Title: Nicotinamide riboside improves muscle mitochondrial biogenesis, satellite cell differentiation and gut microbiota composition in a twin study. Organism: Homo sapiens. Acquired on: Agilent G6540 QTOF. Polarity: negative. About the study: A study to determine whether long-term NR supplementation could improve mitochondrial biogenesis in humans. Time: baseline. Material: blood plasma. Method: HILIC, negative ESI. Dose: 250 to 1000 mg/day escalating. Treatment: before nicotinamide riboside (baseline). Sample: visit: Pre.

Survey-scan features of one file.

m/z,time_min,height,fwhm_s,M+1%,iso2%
306.999,0.11,1.4e3,14,-,-
466.998,0.14,1.4e3,6,-,-
256.986,0.18,1.4e3,13,-,-
470.996,0.27,1.6e3,10,-,-
586.997,0.27,1.3e3,9,-,-
582.998,0.30,1.5e3,17,-,-
454.999,0.31,1.3e3,10,-,-
614.991,0.32,1.3e3,7,-,-
522.994,0.38,1.3e3,5,-,-
1237.244,0.40,1.6e3,2,-,-
1397.274,0.40,1.3e3,2,-,-
1469.304,0.41,2.0e4,3,45,13
1533.316,0.41,1.6e4,3,56,15
1597.328,0.41,1.2e4,3,62,-
893.192,0.42,1.4e5,2,28,5
957.204,0.42,1.2e5,2,30,6
1021.216,0.42,9.5e4,2,33,6
1085.229,0.42,7.5e4,2,35,-
1149.240,0.42,5.9e4,2,38,-
1213.253,0.42,4.7e4,2,38,9
1277.266,0.42,3.9e4,2,40,9
1341.278,0.42,3.0e4,2,43,10
1405.290,0.42,2.3e4,2,51,14
1063.230,0.42,7.5e3,2,38,-
1191.252,0.42,6.0e3,2,-,-
921.220,0.42,5.8e3,2,-,-
955.188,0.42,5.6e3,2,-,-
1127.243,0.42,5.2e3,2,-,-
985.231,0.42,5.0e3,2,-,-
1255.265,0.42,4.6e3,3,-,-
1049.245,0.42,4.6e3,2,-,-
1083.213,0.42,4.4e3,2,-,-
1319.277,0.42,3.0e3,2,-,-
1447.301,0.42,2.9e3,2,-,-
1383.291,0.42,2.7e3,2,-,-
1511.313,0.42,1.8e3,2,-,-
436.994,0.42,1.3e3,7,-,-
701.155,0.43,2.0e5,2,21,-
765.167,0.43,1.9e5,2,25,3
829.180,0.43,1.6e5,2,26,4
637.142,0.43,1.6e5,2,19,-
573.130,0.43,7.6e4,2,19,-
743.167,0.43,1.8e4,2,-,-
679.154,0.43,1.7e4,2,-,-
807.179,0.43,1.6e4,2,28,-
615.141,0.43,1.4e4,2,-,-
509.117,0.43,1.2e4,2,-,-
871.193,0.43,1.2e4,2,35,-
935.205,0.43,9.7e3,2,34,-
729.184,0.43,8.8e3,2,-,-
999.217,0.43,8.3e3,2,35,-
551.128,0.43,8.2e3,2,-,-
665.171,0.43,7.4e3,2,-,-
857.208,0.43,6.8e3,2,-,-
793.196,0.43,6.4e3,2,-,-
763.151,0.43,6.2e3,2,-,-
827.163,0.43,6.0e3,3,-,-
891.174,0.43,5.5e3,2,-,-
1019.201,0.43,5.0e3,2,-,-
595.002,0.44,1.6e3,12,-,-
338.996,0.44,1.6e3,13,-,-
380.995,0.44,1.5e3,7,-,-
634.998,0.44,1.3e3,35,-,-
593.479,0.45,7.8e4,2,38,-
573.454,0.45,6.9e4,2,34,-
557.459,0.45,4.5e4,2,38,-
575.469,0.45,4.2e4,2,37,-
583.258,0.45,3.8e4,2,37,-
595.494,0.45,3.3e4,2,-,-
517.390,0.45,8.5e3,2,-,-
589.447,0.45,8.3e3,2,-,-
334.996,0.45,2.4e3,11,-,-
558.998,0.45,1.7e3,14,-,-
526.997,0.45,1.6e3,24,-,-
481.005,0.45,1.6e3,3,-,-
424.994,0.45,1.5e3,18,-,-
565.003,0.45,1.5e3,4,-,-
525.000,0.45,1.5e3,15,-,-
461.000,0.45,1.3e3,30,-,-
591.464,0.46,3.7e4,2,43,-
537.417,0.46,6.6e3,2,-,-
226.995,0.46,2.5e3,9,-,-
294.988,0.46,2.1e3,11,-,-
523.001,0.46,2.1e3,11,-,-
366.996,0.46,2.0e3,12,-,-
284.997,0.46,1.9e3,8,-,-
130.992,0.46,1.9e3,7,-,-
532.998,0.46,1.8e3,28,-,-
468.996,0.46,1.8e3,12,-,-
302.992,0.46,1.8e3,6,-,-
418.994,0.46,1.8e3,11,-,-
434.997,0.46,1.7e3,37,-,-
254.989,0.46,1.7e3,6,-,-
362.993,0.46,1.6e3,12,-,-
541.004,0.46,1.6e3,7,-,-
517.001,0.46,1.6e3,13,-,-
494.997,0.46,1.6e3,10,-,-
426.991,0.46,1.6e3,11,-,-
577.000,0.46,1.6e3,29,-,-
370.995,0.46,1.6e3,17,-,-
625.000,0.46,1.5e3,13,-,-
496.998,0.46,1.5e3,23,-,-
405.000,0.46,1.5e3,9,-,-
579.002,0.46,1.5e3,18,-,-
444.995,0.46,1.5e3,28,-,-
346.995,0.46,1.5e3,23,-,-
192.991,0.46,1.5e3,8,-,-
515.000,0.46,1.4e3,30,-,-
743.005,0.46,1.4e3,18,-,-
801.009,0.46,1.4e3,9,-,-
442.995,0.46,1.3e3,50,-,-
364.993,0.46,1.3e3,10,-,-
256.986,0.46,1.3e3,15,-,-
773.007,0.46,1.3e3,6,-,-
203.002,0.47,5.4e3,2,-,-
276.993,0.47,3.3e3,7,-,-
341.000,0.47,2.5e3,7,-,-
384.995,0.47,2.3e3,10,-,-
499.001,0.47,2.2e3,10,-,-
465.000,0.47,2.0e3,12,-,-
452.996,0.47,2.0e3,12,-,-
547.000,0.47,2.0e3,29,-,-
259.001,0.47,1.9e3,8,-,-
386.994,0.47,1.9e3,7,-,-
416.998,0.47,1.9e3,5,-,-
466.999,0.47,1.9e3,20,-,-
394.991,0.47,1.8e3,7,-,-
566.999,0.47,1.8e3,14,-,-
476.996,0.47,1.8e3,21,-,-
537.001,0.47,1.7e3,7,-,-
581.003,0.47,1.7e3,26,-,-
336.994,0.47,1.7e3,7,-,-
505.000,0.47,1.7e3,39,-,-
388.998,0.47,1.7e3,9,-,-
118.993,0.47,1.7e3,8,-,-
511.001,0.47,1.7e3,13,-,-
449.003,0.47,1.7e3,9,-,-
392.992,0.47,1.7e3,26,-,-
382.999,0.47,1.7e3,4,-,-
316.994,0.47,1.7e3,9,-,-
613.003,0.47,1.6e3,37,-,-
318.993,0.47,1.6e3,3,-,-
291.004,0.47,1.5e3,5,-,-
415.001,0.47,1.5e3,13,-,-
470.997,0.47,1.5e3,49,-,-
585.001,0.47,1.5e3,12,-,-
474.997,0.47,1.5e3,26,-,-
587.003,0.47,1.5e3,31,-,-
691.001,0.47,1.5e3,24,-,-
550.997,0.47,1.5e3,13,-,-
605.005,0.47,1.5e3,18,-,-
675.004,0.47,1.4e3,15,-,-
631.002,0.47,1.4e3,28,-,-
661.002,0.47,1.4e3,29,-,-
596.999,0.47,1.4e3,21,-,-
651.002,0.47,1.4e3,57,-,-
430.998,0.47,1.4e3,7,-,-
707.006,0.47,1.4e3,23,-,-
602.997,0.47,1.3e3,44,-,-
731.002,0.47,1.3e3,69,-,-
308.998,0.48,3.4e3,6,-,-
293.177,0.48,2.6e3,5,-,-
473.003,0.48,2.0e3,9,-,-
356.997,0.48,2.0e3,8,-,-
372.999,0.48,2.0e3,7,-,-
432.997,0.48,1.9e3,40,-,-
573.002,0.48,1.9e3,7,-,-
406.994,0.48,1.8e3,10,-,-
557.000,0.48,1.7e3,9,-,-
500.998,0.48,1.7e3,29,-,-
230.991,0.48,1.7e3,4,-,-
412.995,0.48,1.7e3,8,-,-
352.992,0.48,1.7e3,9,-,-
518.994,0.48,1.7e3,11,-,-
506.997,0.48,1.6e3,24,-,-
641.001,0.48,1.6e3,25,-,-
455.003,0.48,1.6e3,10,-,-
753.007,0.48,1.6e3,21,-,-
552.998,0.48,1.5e3,43,-,-
561.001,0.48,1.5e3,14,-,-
212.994,0.48,1.5e3,7,-,-
695.003,0.48,1.5e3,22,-,-
569.003,0.48,1.4e3,15,-,-
342.990,0.48,1.4e3,26,-,-
462.999,0.48,1.4e3,25,-,-
755.007,0.48,1.4e3,9,-,-
252.990,0.48,1.4e3,9,-,-
667.002,0.48,1.3e3,37,-,-
745.000,0.48,1.3e3,23,-,-
769.006,0.48,1.3e3,11,-,-
809.005,0.48,1.3e3,14,-,-
436.998,0.49,2.1e3,6,-,-
344.986,0.49,2.0e3,20,-,-
447.000,0.49,1.7e3,7,-,-
663.005,0.49,1.5e3,29,-,-
659.003,0.49,1.5e3,13,-,-
681.003,0.49,1.4e3,13,-,-
524.994,0.49,1.3e3,8,-,-
735.006,0.49,1.3e3,15,-,-
693.006,0.49,1.3e3,21,-,-
332.998,0.50,1.5e3,33,-,-
314.992,0.50,1.5e3,55,-,-
242.989,0.50,1.4e3,14,-,-
286.990,0.50,1.4e3,18,-,-
645.002,0.50,1.3e3,26,-,-
811.006,0.50,1.3e3,31,-,-
715.001,0.50,1.3e3,31,-,-
187.007,0.53,9.5e4,3,9,-
107.050,0.53,2.9e3,2,-,-
574.999,0.53,1.3e3,8,-,-
719.007,0.53,1.3e3,9,-,-
384.999,0.53,1.3e3,4,-,-
419.059,0.54,4.9e3,2,-,-
412.985,0.54,2.1e3,3,-,-
397.002,0.54,2.1e3,2,-,-
256.990,0.54,1.6e3,5,-,-
410.990,0.54,1.3e3,4,-,-
172.992,0.55,8.4e3,2,-,-
426.987,0.56,1.8e3,4,-,-
367.159,0.57,1.3e4,2,21,-
369.173,0.58,5.1e3,3,-,-
178.881,0.60,5.0e3,6,-,-
180.879,0.60,3.2e3,6,-,-
592.996,0.61,1.3e3,4,-,-
446.995,0.62,1.5e3,24,-,-
657.003,0.63,1.4e3,21,-,-
386.996,0.64,1.6e3,8,-,-
382.996,0.64,1.4e3,20,-,-
854.589,0.65,1.1e4,2,49,30
878.590,0.65,5.4e3,2,-,-
294.984,0.65,2.1e3,7,-,-
350.994,0.65,2.1e3,12,-,-
812.579,0.65,2.1e3,2,-,-
336.992,0.65,1.7e3,16,-,-
486.993,0.65,1.6e3,9,-,-
426.992,0.65,1.5e3,10,-,-
399.000,0.65,1.5e3,10,-,-
352.997,0.65,1.3e3,3,-,-
850.560,0.66,2.0e4,2,53,-
852.573,0.66,1.2e4,2,50,-
341.003,0.66,2.2e3,10,-,-
344.985,0.66,2.2e3,9,-,-
378.998,0.66,1.6e3,13,-,-
306.996,0.66,1.6e3,18,-,-
488.996,0.66,1.5e3,20,-,-
637.008,0.66,1.5e3,4,-,-
647.007,0.66,1.5e3,3,-,-
466.994,0.66,1.4e3,6,-,-
266.990,0.66,1.4e3,6,-,-
456.996,0.66,1.4e3,50,-,-
826.559,0.67,2.4e4,2,51,-
828.574,0.67,1.7e4,3,46,-
830.589,0.67,1.2e4,3,58,20
824.544,0.67,8.6e3,2,-,-
274.992,0.67,1.6e3,10,-,-
318.991,0.67,1.6e3,6,-,-
394.990,0.67,1.6e3,6,-,-
280.985,0.67,1.5e3,10,-,-
291.006,0.67,1.4e3,12,-,-
462.997,0.67,1.4e3,19,-,-
348.997,0.67,1.3e3,6,-,-
800.545,0.68,3.2e3,4,-,-
474.997,0.68,1.3e3,9,-,-
414.998,0.68,1.3e3,13,-,-
802.560,0.69,5.2e4,2,46,30
776.543,0.69,1.8e3,2,-,-
633.001,0.69,1.5e3,40,-,-
448.999,0.69,1.3e3,13,-,-
748.526,0.70,2.4e3,4,59,-
386.991,0.70,1.4e3,15,-,-
380.997,0.70,1.3e3,17,-,-
342.993,0.70,1.3e3,5,-,-
454.999,0.71,1.4e3,43,-,-
312.993,0.71,1.4e3,19,-,-
436.998,0.71,1.3e3,12,-,-
762.507,0.72,2.3e3,2,-,-
473.000,0.72,1.6e3,25,-,-
350.992,0.73,1.6e3,4,-,-
318.986,0.73,1.4e3,6,-,-
870.546,0.75,1.5e3,10,42,-
103.040,0.76,7.3e3,3,-,-
434.992,0.78,1.3e3,10,-,-
117.056,0.79,5.3e3,3,-,-
499.003,0.84,1.5e3,6,-,-
225.063,0.85,1.8e3,2,-,-
855.653,0.87,1.5e3,5,54,-
129.056,0.92,1.7e4,4,9,-
773.581,0.92,1.7e3,5,45,-
857.638,0.92,1.5e3,2,-,-
831.623,0.94,2.7e3,2,-,-
829.610,0.94,1.6e3,2,-,-
747.565,0.95,5.5e3,8,47,-
815.551,0.95,1.4e3,4,-,-
764.554,0.97,7.2e3,3,33,-
762.538,0.97,5.2e3,4,49,-
736.525,0.98,2.4e3,3,-,-
61.989,0.98,1.7e3,2,-,-
745.550,1.01,4.4e3,7,46,-
162.983,1.02,3.5e3,6,-,-
582.999,1.02,1.5e3,31,-,-
455.004,1.02,1.4e3,4,-,-
462.995,1.02,1.4e3,17,-,-
446.993,1.02,1.4e3,12,-,-
178.051,1.03,6.7e4,2,-,-
112.986,1.03,6.3e4,4,2,-
103.040,1.03,2.1e4,3,-,-
144.992,1.03,3.7e3,4,-,-
276.993,1.03,3.5e3,6,-,-
129.056,1.03,3.4e3,4,-,-
719.533,1.03,2.7e3,5,46,-
194.989,1.03,2.7e3,7,-,-
294.986,1.03,2.2e3,22,-,-
258.999,1.03,2.0e3,8,-,-
384.995,1.03,2.0e3,7,-,-
505.002,1.03,1.9e3,18,-,-
230.988,1.03,1.8e3,7,-,-
338.996,1.03,1.8e3,9,-,-
118.993,1.03,1.7e3,5,-,-
334.995,1.03,1.7e3,5,-,-
522.997,1.03,1.7e3,23,-,-
336.993,1.03,1.7e3,7,-,-
400.999,1.03,1.6e3,10,-,-
565.000,1.03,1.6e3,41,-,-
544.999,1.03,1.5e3,7,-,-
470.998,1.03,1.5e3,6,-,-
368.994,1.03,1.5e3,20,-,-
280.987,1.03,1.5e3,5,-,-
300.994,1.03,1.5e3,7,-,-
442.994,1.03,1.5e3,6,-,-
448.999,1.03,1.5e3,17,-,-
512.998,1.03,1.5e3,12,-,-
525.000,1.03,1.5e3,3,-,-
406.995,1.03,1.5e3,45,-,-
482.997,1.03,1.4e3,36,-,-
373.000,1.03,1.4e3,8,-,-
520.998,1.03,1.4e3,16,-,-
637.003,1.03,1.4e3,13,-,-
745.004,1.03,1.4e3,12,-,-
514.997,1.03,1.4e3,25,-,-
481.001,1.03,1.4e3,7,-,-
654.998,1.03,1.4e3,20,-,-
705.005,1.03,1.4e3,12,-,-
531.001,1.03,1.3e3,14,-,-
717.518,1.03,1.3e3,4,-,-
476.995,1.03,1.3e3,29,-,-
474.995,1.03,1.3e3,18,-,-
286.992,1.03,1.3e3,6,-,-
532.998,1.03,1.3e3,32,-,-
519.002,1.03,1.3e3,12,-,-
68.996,1.04,1.3e4,4,-,-
448.307,1.04,4.1e3,4,26,-
226.992,1.04,2.4e3,3,-,-
302.992,1.04,2.0e3,7,-,-
423.002,1.04,1.9e3,4,-,-
130.993,1.04,1.8e3,5,-,-
268.988,1.04,1.8e3,14,-,-
318.990,1.04,1.7e3,7,-,-
386.992,1.04,1.7e3,15,-,-
571.002,1.04,1.7e3,7,-,-
291.004,1.04,1.6e3,6,-,-
538.996,1.04,1.6e3,8,-,-
550.996,1.04,1.6e3,23,-,-
424.993,1.04,1.6e3,11,-,-
306.998,1.04,1.6e3,4,-,-
498.999,1.04,1.5e3,14,-,-
344.987,1.04,1.5e3,10,-,-
494.997,1.04,1.5e3,23,-,-
285.000,1.04,1.5e3,4,-,-
598.998,1.04,1.5e3,16,-,-
466.997,1.04,1.5e3,29,-,-
526.997,1.04,1.5e3,26,-,-
590.999,1.04,1.5e3,18,-,-
396.995,1.04,1.4e3,38,-,-
394.987,1.04,1.4e3,9,-,-
405.000,1.04,1.4e3,9,-,-
322.991,1.04,1.4e3,7,-,-
518.997,1.04,1.3e3,20,-,-
252.991,1.04,1.3e3,8,-,-
623.004,1.04,1.3e3,10,-,-
687.002,1.04,1.3e3,29,-,-
484.993,1.04,1.3e3,6,-,-
488.996,1.04,1.3e3,40,-,-
568.999,1.04,1.3e3,27,-,-
244.988,1.05,2.7e3,6,-,-
452.995,1.05,1.7e3,9,-,-
458.994,1.05,1.7e3,21,-,-
508.996,1.05,1.5e3,20,-,-
506.994,1.05,1.4e3,23,-,-
224.996,1.05,1.4e3,7,-,-
616.999,1.05,1.4e3,12,-,-
444.995,1.05,1.3e3,20,-,-
597.000,1.05,1.3e3,29,-,-
370.998,1.05,1.3e3,15,-,-
262.993,1.06,1.4e3,7,-,-
472.995,1.07,1.3e3,6,-,-
350.993,1.08,1.7e3,44,-,-
115.040,1.09,5.1e3,3,-,-
226.994,1.11,1.8e3,24,-,-
540.992,1.11,1.5e3,13,-,-
568.361,1.14,3.1e3,4,-,-
